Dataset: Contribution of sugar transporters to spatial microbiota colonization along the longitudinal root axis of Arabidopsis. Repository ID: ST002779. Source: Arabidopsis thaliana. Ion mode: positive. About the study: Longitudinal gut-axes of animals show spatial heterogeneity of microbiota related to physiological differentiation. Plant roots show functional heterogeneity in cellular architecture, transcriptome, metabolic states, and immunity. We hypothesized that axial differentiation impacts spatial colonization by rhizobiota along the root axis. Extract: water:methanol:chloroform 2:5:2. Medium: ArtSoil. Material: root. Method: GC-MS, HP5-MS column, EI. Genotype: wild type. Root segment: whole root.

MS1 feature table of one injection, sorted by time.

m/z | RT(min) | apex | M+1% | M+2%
190.996 | 5.52 | 2.8e3 | - | -
248.984 | 5.53 | 3.8e3 | - | -
83.083 | 5.54 | 7.2e3 | - | -
67.053 | 5.54 | 1.1e4 | 9 | -
82.076 | 5.54 | 1.0e4 | - | -
88.054 | 5.54 | 3.9e3 | - | -
84.091 | 5.55 | 4.2e3 | - | -
69.068 | 5.56 | 1.0e4 | 12 | -
61.010 | 5.56 | 1.2e4 | - | -
119.073 | 5.57 | 1.6e4 | 10 | -
74.007 | 5.57 | 4.5e3 | - | -
100.016 | 5.57 | 3.1e3 | - | -
129.035 | 5.66 | 2.7e3 | - | -
102.070 | 5.71 | 4.9e3 | - | -
147.170 | 5.72 | 4.2e3 | 15 | -
136.049 | 5.74 | 2.7e3 | - | -
103.042 | 5.75 | 6.4e3 | - | -
116.051 | 5.75 | 3.0e3 | - | -
160.076 | 5.75 | 1.5e4 | 16 | 6
86.057 | 5.75 | 1.4e4 | 11 | -
142.064 | 5.75 | 8.2e3 | 14 | -
89.034 | 5.75 | 3.9e3 | - | -
104.030 | 5.75 | 3.1e3 | - | -
131.084 | 5.76 | 2.1e4 | - | -
88.055 | 5.81 | 8.8e3 | - | -
160.099 | 5.81 | 5.2e3 | 15 | -
89.042 | 5.81 | 4.3e3 | - | -
95.029 | 5.82 | 2.9e3 | - | -
167.071 | 5.83 | 1.6e4 | - | -
122.003 | 5.83 | 1.3e4 | 12 | 6
136.022 | 5.83 | 6.1e3 | - | -
97.044 | 5.83 | 4.1e3 | - | -
83.029 | 5.83 | 3.5e3 | - | -
137.025 | 5.83 | 3.4e3 | - | -
168.070 | 5.83 | 3.0e3 | - | -
210.023 | 5.85 | 6.0e3 | - | -
193.007 | 5.85 | 5.4e3 | 18 | 13
176.984 | 5.85 | 2.8e3 | - | -
190.997 | 5.85 | 1.7e4 | 20 | -
225.037 | 5.85 | 1.4e4 | 20 | 15
279.066 | 5.85 | 8.3e3 | - | -
247.003 | 5.85 | 7.3e3 | 27 | -
263.035 | 5.85 | 5.4e3 | - | -
189.017 | 5.85 | 4.9e3 | 21 | -
133.012 | 5.85 | 4.1e3 | - | -
133.042 | 5.85 | 3.4e3 | - | -
154.029 | 5.88 | 3.2e3 | - | -
83.047 | 5.95 | 3.0e3 | - | -
295.096 | 5.97 | 3.7e3 | - | -
207.028 | 5.97 | 1.5e4 | 20 | 15
174.054 | 5.98 | 1.5e4 | 14 | 5
89.039 | 5.98 | 4.9e3 | - | -
74.016 | 5.98 | 4.7e3 | - | -
85.099 | 6.02 | 3.1e3 | - | -
71.083 | 6.02 | 6.0e3 | - | -
151.053 | 6.02 | 5.2e3 | 19 | 5
225.038 | 6.05 | 2.5e4 | - | -
279.065 | 6.05 | 1.5e4 | 30 | 22
247.003 | 6.05 | 1.1e4 | 25 | 23
210.023 | 6.05 | 1.0e4 | - | -
193.007 | 6.05 | 8.3e3 | 17 | 12
263.035 | 6.05 | 7.4e3 | - | -
189.017 | 6.05 | 7.0e3 | - | -
133.011 | 6.05 | 6.4e3 | - | -
191.997 | 6.05 | 5.7e3 | - | -
298.094 | 6.05 | 5.3e3 | - | -
226.038 | 6.05 | 5.3e3 | - | -
176.982 | 6.05 | 5.2e3 | 17 | 18
133.041 | 6.05 | 4.3e3 | - | -
211.016 | 6.05 | 4.2e3 | - | -
265.045 | 6.05 | 3.8e3 | 27 | -
117.018 | 6.05 | 3.5e3 | - | -
227.034 | 6.05 | 3.2e3 | - | -
73.122 | 6.06 | 1.6e4 | - | -
162.968 | 6.06 | 2.7e3 | - | -
72.037 | 6.07 | 1.8e4 | - | -
131.064 | 6.07 | 1.3e4 | - | -
60.023 | 6.07 | 1.3e4 | - | -
64.010 | 6.07 | 1.2e4 | - | -
63.005 | 6.07 | 1.2e4 | - | -
77.099 | 6.07 | 1.1e4 | - | -
187.085 | 6.07 | 1.0e4 | - | -
118.046 | 6.07 | 7.5e3 | - | -
88.055 | 6.07 | 6.0e3 | - | -
132.061 | 6.07 | 5.4e3 | - | -
104.012 | 6.07 | 4.2e3 | - | -
100.019 | 6.07 | 4.2e3 | - | -
91.033 | 6.07 | 3.8e3 | - | -
88.017 | 6.07 | 3.7e3 | - | -
79.120 | 6.10 | 5.2e3 | 8 | -
192.085 | 6.11 | 2.3e4 | - | -
88.032 | 6.11 | 1.4e4 | 12 | -
150.050 | 6.11 | 1.1e4 | - | -
61.009 | 6.11 | 1.0e4 | - | -
129.034 | 6.11 | 9.6e3 | - | -
101.039 | 6.11 | 8.3e3 | - | -
193.085 | 6.11 | 8.2e3 | 15 | -
66.520 | 6.11 | 6.3e3 | - | -
115.002 | 6.11 | 6.1e3 | - | -
151.039 | 6.11 | 5.9e3 | - | -
67.016 | 6.11 | 5.1e3 | - | -
103.001 | 6.11 | 4.6e3 | - | -
70.020 | 6.11 | 3.2e3 | - | -
105.015 | 6.11 | 3.1e3 | - | -
71.029 | 6.11 | 2.9e3 | - | -
192.086 | 6.11 | 2.2e4 | - | -
175.056 | 6.11 | 8.6e3 | - | -
203.050 | 6.11 | 6.3e3 | - | -
87.023 | 6.11 | 3.4e3 | - | -
88.533 | 6.11 | 2.8e3 | - | -
129.068 | 6.12 | 1.0e4 | - | -
143.048 | 6.12 | 4.0e3 | - | -
173.095 | 6.13 | 6.1e3 | 15 | -
115.054 | 6.13 | 2.2e4 | 13 | -
168.059 | 6.13 | 8.4e3 | 10 | -
118.047 | 6.13 | 5.2e3 | - | -
242.077 | 6.13 | 2.9e3 | 20 | -
108.022 | 6.14 | 6.9e3 | - | -
221.079 | 6.17 | 5.3e3 | 20 | 15
132.054 | 6.19 | 3.3e3 | - | -
117.034 | 6.20 | 2.5e4 | - | -
131.047 | 6.20 | 1.1e4 | - | -
129.034 | 6.20 | 6.5e3 | - | -
81.067 | 6.20 | 4.0e3 | - | -
118.042 | 6.20 | 4.1e3 | - | -
131.062 | 6.25 | 3.5e3 | - | -
177.072 | 6.26 | 8.3e3 | 16 | 10
205.066 | 6.26 | 4.5e3 | - | -
161.077 | 6.26 | 3.3e3 | - | -
66.019 | 6.27 | 8.6e3 | - | -
131.032 | 6.27 | 7.6e3 | - | -
207.028 | 6.27 | 1.8e4 | - | -
281.098 | 6.27 | 5.7e3 | - | -
208.028 | 6.27 | 3.7e3 | - | -
237.041 | 6.27 | 6.5e3 | - | -
209.016 | 6.27 | 4.3e3 | - | -
131.062 | 6.35 | 3.2e3 | - | -
146.065 | 6.39 | 4.1e3 | - | -
156.081 | 6.39 | 4.7e3 | - | -
154.028 | 6.39 | 3.0e3 | - | -
154.029 | 6.40 | 3.2e3 | - | -
131.036 | 6.40 | 6.6e3 | - | -
71.059 | 6.41 | 9.2e3 | - | -
128.079 | 6.41 | 7.1e3 | - | -
147.170 | 6.41 | 4.1e3 | - | -
69.039 | 6.41 | 3.8e3 | - | -
100.084 | 6.41 | 2.7e3 | 7 | -
170.021 | 6.41 | 4.4e3 | - | -
217.069 | 6.41 | 3.8e3 | - | -
131.032 | 6.45 | 5.9e3 | - | -
173.095 | 6.46 | 1.3e4 | 15 | 5
117.070 | 6.46 | 9.5e3 | - | -
155.085 | 6.46 | 9.4e3 | 16 | -
115.054 | 6.46 | 5.7e3 | 12 | -
144.093 | 6.46 | 5.1e3 | - | -
81.067 | 6.46 | 3.4e3 | 13 | -
154.029 | 6.46 | 9.9e3 | 9 | 6
131.064 | 6.47 | 3.3e3 | - | -
201.126 | 6.50 | 4.7e3 | 13 | -
113.093 | 6.51 | 1.3e4 | 13 | -
95.083 | 6.51 | 6.9e3 | 11 | -
71.083 | 6.52 | 4.5e3 | - | -
105.031 | 6.55 | 6.9e3 | - | -
187.147 | 6.56 | 4.0e3 | 20 | -
103.053 | 6.56 | 3.1e3 | - | -
244.038 | 6.57 | 2.0e4 | 18 | 8
151.038 | 6.57 | 1.2e4 | - | -
274.048 | 6.57 | 3.3e3 | - | -
151.994 | 6.57 | 3.3e3 | - | -
71.083 | 6.58 | 3.0e3 | - | -
190.104 | 6.58 | 3.8e3 | - | -
131.032 | 6.59 | 8.8e3 | - | -
66.019 | 6.59 | 7.2e3 | - | -
133.041 | 6.59 | 3.1e3 | - | -
204.083 | 6.59 | 1.7e4 | 20 | 8
266.994 | 6.65 | 3.4e3 | - | -
355.062 | 6.73 | 2.9e3 | - | -
155.012 | 6.75 | 1.2e4 | 14 | 9
169.143 | 6.75 | 6.4e3 | 15 | -
332.071 | 6.75 | 6.2e3 | 26 | 15
131.036 | 6.75 | 5.4e3 | - | -
221.080 | 6.75 | 4.5e3 | 25 | 11
205.051 | 6.75 | 3.1e3 | - | -
122.094 | 6.75 | 2.9e3 | - | -
102.071 | 6.75 | 1.7e4 | - | -
97.087 | 6.75 | 1.2e4 | 9 | -
154.119 | 6.75 | 1.2e4 | 15 | -
83.083 | 6.75 | 9.7e3 | 8 | -
240.027 | 6.75 | 9.5e3 | 18 | -
139.132 | 6.75 | 9.1e3 | 16 | -
82.064 | 6.75 | 8.9e3 | - | -
124.109 | 6.75 | 8.0e3 | 10 | -
225.055 | 6.75 | 7.5e3 | 27 | 14
278.100 | 6.75 | 6.3e3 | 23 | -
67.052 | 6.75 | 5.1e3 | - | -
81.067 | 6.75 | 4.5e3 | - | -
69.067 | 6.75 | 4.1e3 | - | -
88.017 | 6.75 | 4.1e3 | - | -
105.016 | 6.75 | 3.7e3 | - | -
126.088 | 6.75 | 3.6e3 | - | -
96.082 | 6.75 | 3.6e3 | - | -
94.064 | 6.75 | 3.3e3 | - | -
133.012 | 6.75 | 3.0e3 | - | -
111.102 | 6.75 | 2.8e3 | - | -
105.067 | 6.75 | 2.7e3 | - | -
87.064 | 6.76 | 3.1e3 | - | -
248.985 | 6.80 | 3.2e3 | - | -
325.107 | 6.80 | 9.2e3 | 32 | 16
265.014 | 6.80 | 5.7e3 | - | -
207.028 | 6.80 | 5.1e3 | 20 | -
267.000 | 6.80 | 3.1e3 | - | -
131.035 | 6.82 | 4.6e3 | - | -
97.087 | 6.82 | 1.3e4 | 11 | -
83.083 | 6.82 | 1.0e4 | 10 | -
154.119 | 6.82 | 1.0e4 | 11 | -
139.132 | 6.82 | 8.4e3 | 12 | -
82.064 | 6.82 | 7.9e3 | - | -
124.109 | 6.82 | 7.0e3 | - | -
169.142 | 6.82 | 6.5e3 | 13 | -
81.066 | 6.82 | 4.2e3 | - | -
69.067 | 6.82 | 3.7e3 | - | -
126.088 | 6.82 | 3.3e3 | - | -
94.063 | 6.82 | 3.2e3 | - | -
96.082 | 6.82 | 3.1e3 | - | -
87.065 | 6.82 | 3.0e3 | - | -
67.052 | 6.83 | 4.3e3 | - | -
100.036 | 6.85 | 5.1e3 | - | -
115.059 | 6.85 | 3.1e3 | - | -
131.033 | 6.89 | 6.4e3 | - | -
75.103 | 6.89 | 4.6e3 | - | -
145.065 | 6.90 | 2.9e3 | - | -
131.039 | 6.91 | 4.5e3 | - | -
125.039 | 6.92 | 5.2e3 | - | -
169.029 | 6.92 | 2.7e3 | - | -
225.054 | 6.93 | 4.8e3 | 24 | -
205.050 | 6.93 | 3.1e3 | - | -
110.019 | 6.93 | 7.8e3 | 7 | -
221.080 | 6.93 | 3.0e3 | 26 | -
152.049 | 6.96 | 9.4e3 | 15 | -
167.072 | 6.96 | 2.9e3 | - | -
143.084 | 7.01 | 2.8e3 | - | -
130.055 | 7.01 | 2.4e4 | - | -
88.027 | 7.01 | 1.7e4 | - | -
104.047 | 7.01 | 1.5e4 | - | -
175.046 | 7.01 | 1.3e4 | - | -
116.014 | 7.01 | 9.4e3 | - | -
136.041 | 7.01 | 7.6e3 | - | -
143.990 | 7.01 | 6.0e3 | 18 | -
121.024 | 7.01 | 5.2e3 | - | -
165.061 | 7.01 | 3.7e3 | - | -
66.520 | 7.01 | 3.3e3 | - | -
147.437 | 7.01 | 3.3e3 | - | -
147.408 | 7.01 | 3.1e3 | - | -
102.029 | 7.02 | 2.2e4 | - | -
66.019 | 7.02 | 2.2e4 | - | -
76.026 | 7.02 | 2.1e4 | - | -
117.049 | 7.02 | 2.1e4 | - | -
103.000 | 7.02 | 1.9e4 | - | -
70.020 | 7.02 | 1.6e4 | - | -
118.028 | 7.02 | 1.3e4 | - | -
188.053 | 7.02 | 1.3e4 | - | -
105.020 | 7.02 | 1.3e4 | - | -
164.073 | 7.02 | 1.2e4 | - | -
71.029 | 7.02 | 1.1e4 | - | -
113.022 | 7.02 | 8.2e3 | - | -
158.007 | 7.02 | 7.9e3 | 20 | -
176.038 | 7.02 | 5.9e3 | - | -
99.014 | 7.02 | 5.2e3 | - | -
86.971 | 7.02 | 4.5e3 | - | -
63.000 | 7.02 | 4.2e3 | - | -
87.002 | 7.02 | 4.1e3 | - | -
129.975 | 7.02 | 4.1e3 | - | -
104.000 | 7.02 | 3.9e3 | - | -
114.021 | 7.02 | 3.5e3 | - | -
189.064 | 7.02 | 3.2e3 | - | -
129.049 | 7.02 | 2.7e3 | - | -
67.015 | 7.02 | 2.7e3 | - | -
359.059 | 7.03 | 5.4e3 | - | -
177.072 | 7.03 | 4.4e3 | - | -
270.984 | 7.03 | 3.4e3 | - | -
250.966 | 7.03 | 1.5e4 | - | -
339.031 | 7.03 | 1.4e4 | 33 | 24
248.984 | 7.03 | 1.1e4 | - | -
323.001 | 7.03 | 1.1e4 | - | -
269.989 | 7.03 | 9.1e3 | - | -
153.989 | 7.03 | 8.6e3 | 30 | -
190.997 | 7.03 | 7.5e3 | - | -
192.983 | 7.03 | 5.5e3 | - | -
252.971 | 7.03 | 5.3e3 | - | -
285.004 | 7.03 | 5.3e3 | 22 | 20
325.009 | 7.03 | 5.0e3 | - | -
222.932 | 7.03 | 4.6e3 | 24 | -
251.966 | 7.03 | 4.1e3 | - | -
219.082 | 7.03 | 3.9e3 | - | -
265.013 | 7.03 | 3.7e3 | 30 | -
236.950 | 7.03 | 3.5e3 | - | -
324.000 | 7.03 | 3.2e3 | - | -
155.049 | 7.04 | 7.1e3 | - | -
207.027 | 7.04 | 8.6e3 | - | -
117.046 | 7.05 | 1.0e4 | - | -
113.081 | 7.05 | 4.5e3 | - | -
142.065 | 7.05 | 1.7e4 | 15 | 6
262.142 | 7.07 | 4.7e3 | - | -
131.035 | 7.09 | 5.6e3 | - | -
101.039 | 7.09 | 5.5e3 | - | -
71.047 | 7.10 | 9.8e3 | - | -
129.069 | 7.10 | 3.7e3 | - | -
86.094 | 7.16 | 2.2e4 | 7 | -
152.049 | 7.16 | 4.5e3 | 18 | -
355.063 | 7.17 | 1.8e4 | 36 | 25
266.994 | 7.17 | 1.5e4 | 27 | 24
85.038 | 7.20 | 4.4e3 | - | -
131.034 | 7.21 | 4.9e3 | - | -
281.045 | 7.22 | 6.2e3 | - | -
191.088 | 7.22 | 5.1e3 | 18 | -
117.069 | 7.22 | 4.8e3 | - | -
157.065 | 7.24 | 7.3e3 | 12 | 6
187.111 | 7.27 | 1.0e4 | 13 | -
117.035 | 7.27 | 9.9e3 | - | -
131.044 | 7.27 | 4.6e3 | - | -
355.062 | 7.30 | 7.1e3 | 37 | 23
266.994 | 7.30 | 6.8e3 | - | -
106.062 | 7.35 | 1.2e4 | - | -
149.058 | 7.35 | 1.1e4 | - | -
195.104 | 7.35 | 8.5e3 | 17 | -
178.065 | 7.35 | 5.8e3 | - | -
82.528 | 7.35 | 4.8e3 | - | -
150.063 | 7.35 | 3.1e3 | - | -
104.048 | 7.35 | 2.8e3 | - | -
179.071 | 7.35 | 2.8e3 | - | -
70.064 | 7.40 | 1.2e4 | - | -
205.015 | 7.40 | 2.9e3 | - | -
265.015 | 7.40 | 2.1e4 | 26 | 25
149.052 | 7.40 | 1.7e4 | - | -
248.984 | 7.40 | 1.5e4 | - | -
207.028 | 7.40 | 1.4e4 | 20 | 16
73.123 | 7.40 | 4.1e3 | - | -
86.094 | 7.40 | 1.4e4 | 8 | -
131.036 | 7.40 | 6.1e3 | - | -
190.998 | 7.40 | 5.1e3 | - | -
250.991 | 7.40 | 3.9e3 | - | -
69.068 | 7.41 | 5.7e3 | - | -
97.099 | 7.42 | 7.4e3 | 10 | -
67.053 | 7.42 | 7.0e3 | - | -
109.098 | 7.42 | 5.7e3 | - | -
68.060 | 7.42 | 4.5e3 | - | -
355.064 | 7.42 | 3.1e3 | - | -
124.121 | 7.42 | 3.1e3 | 14 | -
95.083 | 7.42 | 3.1e3 | - | -
81.068 | 7.42 | 2.8e3 | - | -
82.075 | 7.43 | 3.3e3 | - | -
211.024 | 7.45 | 2.2e4 | 16 | 11
256.065 | 7.45 | 1.9e4 | 19 | 8
195.002 | 7.45 | 1.6e4 | 17 | -
134.992 | 7.45 | 1.3e4 | - | -
133.010 | 7.45 | 1.3e4 | - | -
98.005 | 7.45 | 1.2e4 | - | -
89.039 | 7.45 | 6.3e3 | 9 | -
135.038 | 7.45 | 4.7e3 | - | -
151.027 | 7.45 | 4.2e3 | - | -
212.024 | 7.45 | 4.1e3 | - | -
115.001 | 7.45 | 3.8e3 | - | -
120.981 | 7.45 | 3.5e3 | - | -
118.996 | 7.45 | 3.4e3 | - | -
225.028 | 7.45 | 2.8e3 | - | -
136.981 | 7.45 | 3.0e3 | - | -
131.033 | 7.45 | 5.7e3 | - | -
117.069 | 7.48 | 4.0e3 | - | -
131.036 | 7.50 | 4.1e3 | - | -
241.050 | 7.52 | 3.6e3 | - | -
184.036 | 7.52 | 1.9e4 | 11 | 4
110.018 | 7.52 | 8.1e3 | 5 | -
131.032 | 7.53 | 3.9e3 | - | -
130.059 | 7.55 | 1.5e4 | - | -
105.060 | 7.55 | 4.2e3 | - | -
86.040 | 7.55 | 2.2e4 | 12 | -
102.035 | 7.55 | 1.8e4 | - | -
146.078 | 7.55 | 1.6e4 | - | -
60.029 | 7.55 | 1.6e4 | - | -
119.073 | 7.55 | 1.5e4 | - | -
104.052 | 7.55 | 1.5e4 | - | -
99.035 | 7.55 | 1.3e4 | - | -
162.073 | 7.55 | 9.9e3 | 16 | -
171.073 | 7.55 | 8.7e3 | - | -
72.037 | 7.55 | 8.1e3 | - | -
61.019 | 7.55 | 7.8e3 | - | -
100.005 | 7.55 | 6.5e3 | - | -
116.045 | 7.55 | 5.9e3 | - | -
131.043 | 7.55 | 5.3e3 | - | -
101.054 | 7.55 | 4.6e3 | - | -
189.084 | 7.55 | 3.9e3 | - | -
70.021 | 7.55 | 3.3e3 | - | -
100.052 | 7.55 | 3.1e3 | - | -
102.067 | 7.55 | 8.0e3 | - | -
176.089 | 7.55 | 3.3e3 | - | -
210.996 | 7.57 | 2.2e4 | 14 | 10
253.041 | 7.57 | 7.6e3 | 14 | 11
237.011 | 7.57 | 3.6e3 | 20 | -
225.047 | 7.57 | 3.0e3 | 20 | -
133.012 | 7.57 | 4.0e3 | - | -
